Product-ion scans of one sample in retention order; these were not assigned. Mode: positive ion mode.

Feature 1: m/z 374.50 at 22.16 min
149.023 -- 922; 265.253 -- 529; 319.301 -- 598; 336.326 -- 577; 339.289 -- 788; 354.337 -- 795; 357.294 -- 840; 363.295 -- 999; 369.350 -- 738; 372.344 -- 504

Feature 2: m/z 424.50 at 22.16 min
149.024 -- 148; 171.139 -- 999; 185.118 -- 202; 387.326 -- 227; 401.345 -- 148; 403.354 -- 266; 405.348 -- 269; 411.326 -- 254; 413.342 -- 195; 417.338 -- 178

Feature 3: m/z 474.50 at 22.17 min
223.171 -- 909; 413.345 -- 387; 429.341 -- 465; 431.355 -- 519; 433.370 -- 384; 447.351 -- 999; 449.365 -- 416; 457.367 -- 438; 465.368 -- 573; 469.331 -- 385

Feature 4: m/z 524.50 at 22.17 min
465.375 -- 259; 501.396 -- 999; 502.400 -- 393; 503.408 -- 469; 504.415 -- 259; 505.329 -- 262; 517.388 -- 347; 519.404 -- 342; 521.421 -- 752; 522.425 -- 404

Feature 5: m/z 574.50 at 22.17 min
279.232 -- 329; 521.419 -- 580; 551.369 -- 321; 553.387 -- 604; 555.353 -- 334; 557.361 -- 672; 559.377 -- 383; 559.466 -- 356; 561.409 -- 999; 562.414 -- 377

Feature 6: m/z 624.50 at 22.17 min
603.407 -- 500; 605.416 -- 679; 607.447 -- 658; 609.453 -- 999; 610.182 -- 677; 610.451 -- 467; 615.442 -- 799; 617.458 -- 987; 619.477 -- 848; 620.476 -- 479

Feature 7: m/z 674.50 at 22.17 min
184.075 -- 885; 650.446 -- 435; 651.455 -- 793; 653.422 -- 545; 659.426 -- 496; 661.429 -- 448; 663.463 -- 999; 664.446 -- 674; 665.444 -- 520; 672.531 -- 501

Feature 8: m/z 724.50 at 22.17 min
184.072 -- 999; 185.074 -- 106; 701.557 -- 845; 702.559 -- 467; 703.569 -- 309; 704.571 -- 123; 715.565 -- 83; 716.552 -- 132; 717.529 -- 192; 719.550 -- 91

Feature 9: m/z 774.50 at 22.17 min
184.072 -- 358; 185.075 -- 76; 737.448 -- 92; 758.568 -- 999; 759.572 -- 621; 760.581 -- 459; 761.585 -- 183; 762.582 -- 61; 766.565 -- 75; 768.589 -- 62

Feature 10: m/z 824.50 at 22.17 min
184.072 -- 452; 800.548 -- 219; 804.560 -- 250; 806.561 -- 360; 808.583 -- 626; 809.595 -- 401; 810.601 -- 719; 811.603 -- 496; 820.525 -- 360; 822.543 -- 999

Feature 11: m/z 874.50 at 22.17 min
599.511 -- 439; 851.556 -- 451; 855.572 -- 551; 856.571 -- 472; 857.553 -- 533; 858.554 -- 609; 869.559 -- 356; 870.501 -- 428; 872.577 -- 473; 874.513 -- 999

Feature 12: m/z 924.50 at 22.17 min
627.537 -- 693; 901.516 -- 999; 903.542 -- 466; 904.541 -- 392; 905.483 -- 272; 906.486 -- 281; 907.545 -- 452; 909.543 -- 400; 911.443 -- 558; 921.474 -- 463

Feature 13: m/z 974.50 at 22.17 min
507.282 -- 857; 515.371 -- 688; 523.271 -- 870; 954.643 -- 999; 955.644 -- 723; 960.622 -- 598; 963.476 -- 644; 964.484 -- 750; 965.476 -- 881; 969.593 -- 645

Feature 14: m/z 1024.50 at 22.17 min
521.417 -- 707; 557.361 -- 814; 561.218 -- 652; 561.409 -- 865; 1011.719 -- 999; 1014.572 -- 633; 1017.625 -- 634; 1018.556 -- 610; 1019.680 -- 679; 1022.646 -- 903

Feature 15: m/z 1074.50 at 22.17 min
521.416 -- 537; 543.228 -- 586; 553.385 -- 490; 557.363 -- 698; 561.407 -- 611; 577.387 -- 999; 615.345 -- 516; 1061.663 -- 697; 1067.664 -- 678; 1068.757 -- 499

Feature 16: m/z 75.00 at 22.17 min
51.021 -- 61; 53.002 -- 182; 53.038 -- 59; 59.050 -- 999; 60.045 -- 245; 61.034 -- 108; 69.045 -- 253; 70.065 -- 67; 72.043 -- 48; 72.081 -- 40

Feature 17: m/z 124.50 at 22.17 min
58.065 -- 387; 59.049 -- 999; 65.039 -- 594; 73.066 -- 534; 77.039 -- 389; 93.057 -- 330; 108.082 -- 296; 118.087 -- 735; 121.028 -- 431; 122.096 -- 493

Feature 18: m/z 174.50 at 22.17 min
57.069 -- 122; 91.053 -- 118; 93.064 -- 118; 102.090 -- 222; 135.106 -- 121; 149.022 -- 240; 158.095 -- 107; 158.155 -- 999; 159.158 -- 122; 170.099 -- 142

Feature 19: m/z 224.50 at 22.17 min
67.054 -- 381; 79.053 -- 409; 93.069 -- 948; 107.086 -- 539; 121.101 -- 439; 149.024 -- 458; 149.097 -- 529; 163.149 -- 999; 187.150 -- 379; 205.160 -- 981

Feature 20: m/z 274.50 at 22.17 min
57.070 -- 83; 67.054 -- 101; 81.070 -- 119; 95.086 -- 112; 149.023 -- 999; 150.027 -- 95; 158.154 -- 121; 251.199 -- 104; 270.280 -- 603; 271.283 -- 169

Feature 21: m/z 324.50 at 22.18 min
147.080 -- 213; 185.119 -- 270; 241.183 -- 303; 270.282 -- 274; 297.278 -- 450; 312.365 -- 999; 313.278 -- 603; 313.366 -- 210; 315.257 -- 414; 319.293 -- 304

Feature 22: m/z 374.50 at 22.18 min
149.025 -- 934; 265.255 -- 679; 319.302 -- 612; 336.329 -- 498; 339.291 -- 788; 354.340 -- 858; 357.292 -- 963; 363.297 -- 999; 369.348 -- 671; 372.350 -- 850

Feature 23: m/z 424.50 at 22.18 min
171.140 -- 999; 385.313 -- 175; 387.329 -- 263; 401.342 -- 182; 403.353 -- 384; 405.342 -- 275; 411.327 -- 332; 413.344 -- 226; 417.339 -- 219; 421.334 -- 173

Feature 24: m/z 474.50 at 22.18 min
223.172 -- 974; 403.360 -- 418; 413.344 -- 396; 429.343 -- 499; 431.356 -- 601; 447.350 -- 999; 449.365 -- 406; 457.369 -- 425; 465.371 -- 563; 469.332 -- 498

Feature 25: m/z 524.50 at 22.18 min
465.376 -- 307; 485.402 -- 250; 501.396 -- 999; 502.400 -- 420; 503.408 -- 520; 504.415 -- 287; 517.389 -- 307; 519.405 -- 313; 521.422 -- 737; 522.427 -- 354

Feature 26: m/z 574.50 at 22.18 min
279.233 -- 281; 521.421 -- 395; 553.386 -- 628; 555.359 -- 348; 557.361 -- 675; 558.364 -- 280; 559.374 -- 496; 559.467 -- 282; 561.409 -- 999; 562.414 -- 289

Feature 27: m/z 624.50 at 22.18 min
605.421 -- 752; 607.446 -- 675; 609.456 -- 958; 610.188 -- 493; 613.438 -- 449; 615.447 -- 734; 617.459 -- 999; 618.464 -- 475; 619.477 -- 761; 621.463 -- 630

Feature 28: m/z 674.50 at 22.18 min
184.075 -- 880; 651.453 -- 926; 653.414 -- 508; 657.439 -- 439; 659.439 -- 578; 661.431 -- 504; 663.469 -- 999; 664.452 -- 542; 665.450 -- 598; 672.525 -- 502

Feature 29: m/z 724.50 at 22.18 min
184.074 -- 999; 680.442 -- 111; 701.558 -- 817; 702.562 -- 452; 703.569 -- 357; 704.565 -- 159; 705.487 -- 109; 706.521 -- 89; 716.550 -- 134; 720.568 -- 99

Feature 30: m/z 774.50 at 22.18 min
184.072 -- 340; 185.076 -- 67; 737.453 -- 113; 738.453 -- 67; 758.569 -- 999; 759.574 -- 643; 760.584 -- 463; 761.587 -- 196; 766.572 -- 70; 768.592 -- 71

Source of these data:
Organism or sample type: Homo sapiens
Mass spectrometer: TripleTOF 5600+
Sample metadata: material: serum; clinical group: NASH without carcinoma; method: SWATH positive mode
Study: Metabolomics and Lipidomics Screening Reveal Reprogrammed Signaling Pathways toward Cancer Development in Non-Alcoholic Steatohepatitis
